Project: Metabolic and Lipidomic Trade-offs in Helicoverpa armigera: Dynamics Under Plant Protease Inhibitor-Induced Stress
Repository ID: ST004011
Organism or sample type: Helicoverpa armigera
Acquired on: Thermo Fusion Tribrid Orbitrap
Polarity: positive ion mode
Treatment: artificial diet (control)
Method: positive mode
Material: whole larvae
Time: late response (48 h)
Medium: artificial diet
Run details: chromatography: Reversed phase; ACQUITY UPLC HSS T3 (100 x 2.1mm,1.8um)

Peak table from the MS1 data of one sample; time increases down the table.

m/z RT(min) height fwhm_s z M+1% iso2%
973.534 4.89 3.2e5 9 1 59 28
681.343 4.92 5.6e5 9 1 27 6
675.262 4.92 2.4e5 13 1 38 -
668.349 4.92 1.4e5 11 1 31 -
644.495 4.92 8.4e4 222 - - -
430.389 4.92 6.2e4 16 - - -
673.530 4.92 5.5e4 133 - - -
440.410 4.92 4.3e4 16 - - -
702.495 4.95 4.8e5 11 1 61 14
701.474 4.95 4.0e5 13 1 37 12
968.579 4.95 2.0e5 11 1 61 -
661.466 4.95 1.2e5 31 - - -
688.479 4.95 8.1e4 13 - - -
688.522 4.95 7.2e4 184 - - -
795.263 4.95 5.9e4 11 - - -
747.407 4.98 6.6e5 11 1 48 -
727.276 4.98 3.6e5 11 1 35 -
657.437 4.98 3.3e5 16 1 43 -
663.482 4.98 1.4e5 27 1 39 -
812.545 4.98 1.1e5 18 1 40 -
814.561 4.98 9.4e4 20 - - -
672.507 4.98 7.8e4 16 - - -
424.897 4.98 7.5e4 110 - - -
545.312 4.98 7.5e4 11 - - -
427.390 4.98 6.4e4 15 - - -
629.504 4.98 6.2e4 128 - - -
972.984 4.98 5.0e4 7 - - -
815.394 4.98 4.9e4 13 - - -
537.334 4.98 4.3e4 13 - - -
504.324 5.01 4.2e5 18 1 33 -
647.451 5.01 2.5e5 16 - - -
544.338 5.01 2.4e5 18 1 30 -
413.338 5.01 2.1e5 13 1 24 -
631.419 5.01 1.2e5 15 1 36 -
746.563 5.01 1.1e5 198 - - -
450.356 5.01 9.6e4 15 - - -
670.490 5.01 8.9e4 18 1 44 -
605.442 5.01 8.6e4 20 - - -
627.424 5.01 8.3e4 20 - - -
1083.733 5.01 7.8e4 9 1 70 -
